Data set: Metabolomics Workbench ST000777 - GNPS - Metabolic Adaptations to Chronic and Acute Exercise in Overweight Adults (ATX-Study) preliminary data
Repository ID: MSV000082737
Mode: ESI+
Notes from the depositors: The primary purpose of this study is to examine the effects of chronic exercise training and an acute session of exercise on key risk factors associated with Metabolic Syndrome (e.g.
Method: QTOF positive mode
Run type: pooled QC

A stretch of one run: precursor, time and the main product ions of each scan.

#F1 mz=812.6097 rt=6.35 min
812.599=100%; 184.073=11%; 185.075=5%; 186.078=4%; 627.535=4%; 187.086=1%; 341.300=1%

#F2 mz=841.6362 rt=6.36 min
758.571=100%; 783.573=36%; 184.074=20%; 841.631=11%; 656.584=4%

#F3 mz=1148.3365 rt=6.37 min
780.551=100%; 1148.328=80%; 758.575=75%; 781.544=14%; 746.572=11%; 184.073=10%; 806.565=6%; 721.461=6%; 784.595=5%; 759.547=5%; 597.469=4%

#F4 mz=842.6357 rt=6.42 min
784.585=100%; 842.630=33%; 184.073=15%

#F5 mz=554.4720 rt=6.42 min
519.443=100%; 537.457=13%; 337.273=12%; 257.218=11%

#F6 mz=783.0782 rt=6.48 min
184.074=100%

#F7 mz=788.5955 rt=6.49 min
788.599=100%; 184.073=11%; 186.079=5%; 185.077=5%; 187.082=1%; 729.485=1%; 603.540=1%

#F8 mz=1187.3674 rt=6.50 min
806.562=100%; 784.582=60%; 807.575=16%; 785.577=11%; 782.557=10%; 184.073=10%; 747.493=8%; 808.589=8%; 786.634=5%; 623.499=5%; 1059.222=4%

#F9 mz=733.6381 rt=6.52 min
184.074=100%; 185.077=30%; 186.079=11%

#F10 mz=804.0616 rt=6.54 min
804.055=100%; 528.347=20%; 782.570=15%; 675.932=14%; 784.579=13%; 621.465=12%; 675.438=10%; 184.074=10%; 745.481=10%; 502.325=9%; 478.340=9%; 478.322=7%; 761.447=4%; 413.263=4%; 504.358=4%; 502.343=4%; 785.609=3%; 184.085=2%; 86.096=2%; 763.446=1%; 663.933=1%; 345.204=1%

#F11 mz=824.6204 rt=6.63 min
766.572=100%; 184.073=71%; 185.075=15%; 186.079=5%; 765.475=4%

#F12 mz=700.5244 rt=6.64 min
700.528=100%; 337.277=48%; 364.258=20%; 559.509=14%; 460.274=3%; 311.261=3%; 537.497=2%; 279.272=2%

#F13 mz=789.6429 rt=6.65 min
789.652=100%; 184.073=87%; 730.481=78%; 502.331=20%; 186.078=20%; 731.602=19%; 606.503=14%; 437.314=14%; 185.079=13%; 784.586=11%; 771.671=11%; 731.579=11%; 185.068=10%; 606.485=10%; 785.596=7%; 783.580=7%; 146.981=6%; 729.474=4%

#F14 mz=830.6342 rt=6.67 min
772.584=100%; 830.640=31%; 184.074=20%; 647.504=20%; 771.498=14%; 743.573=11%; 771.475=7%; 743.599=6%; 625.521=5%

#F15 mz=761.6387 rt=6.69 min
184.074=100%; 185.076=38%; 125.001=8%; 759.156=7%

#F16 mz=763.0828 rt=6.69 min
184.074=100%; 185.076=28%; 186.078=12%; 125.000=4%

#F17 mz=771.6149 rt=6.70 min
184.073=100%; 760.584=68%; 185.077=24%; 186.077=15%; 723.499=12%; 761.590=7%; 599.505=7%; 577.519=4%

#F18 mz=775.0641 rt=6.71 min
385.275=100%; 184.073=83%; 390.279=61%; 386.275=30%; 185.075=16%; 391.290=16%; 633.526=13%; 760.586=13%; 186.077=9%; 633.499=7%; 634.508=6%; 633.553=6%; 772.595=6%; 768.587=5%; 464.312=4%; 509.287=4%; 634.537=4%; 761.604=4%

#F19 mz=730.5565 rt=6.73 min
730.565=100%; 589.516=54%; 184.075=22%; 712.605=5%; 712.581=3%; 579.546=3%

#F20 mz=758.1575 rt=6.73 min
184.073=100%

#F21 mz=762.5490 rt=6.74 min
184.074=100%; 185.077=34%; 186.078=13%

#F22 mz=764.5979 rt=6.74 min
764.597=100%; 184.074=11%; 579.538=8%; 186.079=6%; 185.077=6%; 187.082=1%

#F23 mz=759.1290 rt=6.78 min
184.073=100%; 185.076=6%

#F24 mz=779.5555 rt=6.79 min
779.563=100%; 607.568=12%; 504.341=10%; 478.327=10%; 638.555=9%; 577.509=8%; 596.535=4%; 760.595=4%; 720.512=3%; 184.075=3%; 760.559=3%; 666.279=2%; 388.284=2%; 510.305=1%; 761.578=1%; 577.532=1%; 739.467=1%; 389.296=1%; 523.324=1%; 163.015=1%; 445.278=1%; 391.279=1%; 392.281=1%; 387.292=1%; 637.556=1%; 580.551=1%; 392.304=1%

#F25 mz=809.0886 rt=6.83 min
184.074=100%; 749.505=24%; 625.519=21%; 750.523=6%; 603.533=6%

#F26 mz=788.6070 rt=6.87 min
788.606=100%; 184.073=29%; 185.076=9%; 186.078=3%

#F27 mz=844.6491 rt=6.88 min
786.601=100%; 844.644=35%; 184.072=15%

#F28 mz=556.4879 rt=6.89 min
521.456=100%; 313.274=7%; 371.217=7%; 283.219=6%; 285.246=6%; 339.295=6%

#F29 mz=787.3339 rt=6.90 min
184.073=100%; 185.076=16%; 125.000=6%

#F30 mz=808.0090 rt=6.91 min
787.599=100%; 184.073=77%; 786.610=49%; 788.611=41%; 786.582=30%; 749.507=17%; 185.074=9%; 625.522=8%; 749.483=6%; 788.581=4%

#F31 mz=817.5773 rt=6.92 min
817.574=100%; 526.339=17%; 506.359=14%; 184.076=8%; 675.447=8%; 811.596=5%; 811.566=3%; 506.349=3%; 502.322=3%; 811.640=2%; 675.959=2%; 603.543=1%

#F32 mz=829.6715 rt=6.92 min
829.678=100%; 184.074=46%; 771.603=7%; 811.652=4%; 465.332=2%

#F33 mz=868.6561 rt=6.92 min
810.601=100%; 184.077=14%; 810.537=4%

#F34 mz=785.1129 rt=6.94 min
184.073=100%; 185.080=6%

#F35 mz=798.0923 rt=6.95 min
184.074=100%; 786.600=89%; 787.607=63%; 798.090=20%; 749.508=18%; 625.525=11%; 788.610=10%; 750.514=10%; 185.077=9%

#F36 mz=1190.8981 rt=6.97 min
1190.887=100%; 808.585=94%; 786.606=63%; 809.592=51%; 787.608=35%; 749.514=12%; 184.074=11%; 810.594=8%; 625.531=6%; 259.170=4%; 750.513=4%

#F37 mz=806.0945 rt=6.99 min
502.331=100%; 184.076=75%; 663.938=61%; 506.363=55%; 765.465=30%; 507.368=26%; 503.352=17%; 603.541=15%; 664.249=10%; 521.796=9%; 787.612=7%; 668.305=7%; 663.461=7%; 185.072=5%; 503.323=5%; 125.004=4%

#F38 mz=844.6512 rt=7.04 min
786.601=100%; 844.649=27%; 184.073=14%

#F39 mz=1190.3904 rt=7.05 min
808.585=100%; 1190.386=68%; 786.602=56%; 787.595=10%; 749.520=9%; 787.622=7%; 625.518=7%; 782.556=6%; 184.073=6%; 809.590=5%; 760.563=5%

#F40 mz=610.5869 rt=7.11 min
610.590=100%; 575.490=15%; 59.063=14%; 593.497=7%; 534.511=6%; 338.274=5%; 339.279=4%; 264.262=3%; 574.502=2%; 312.264=2%; 337.284=2%; 593.512=2%; 337.263=1%; 311.267=1%; 312.272=1%; 135.110=1%; 264.241=1%; 312.254=1%
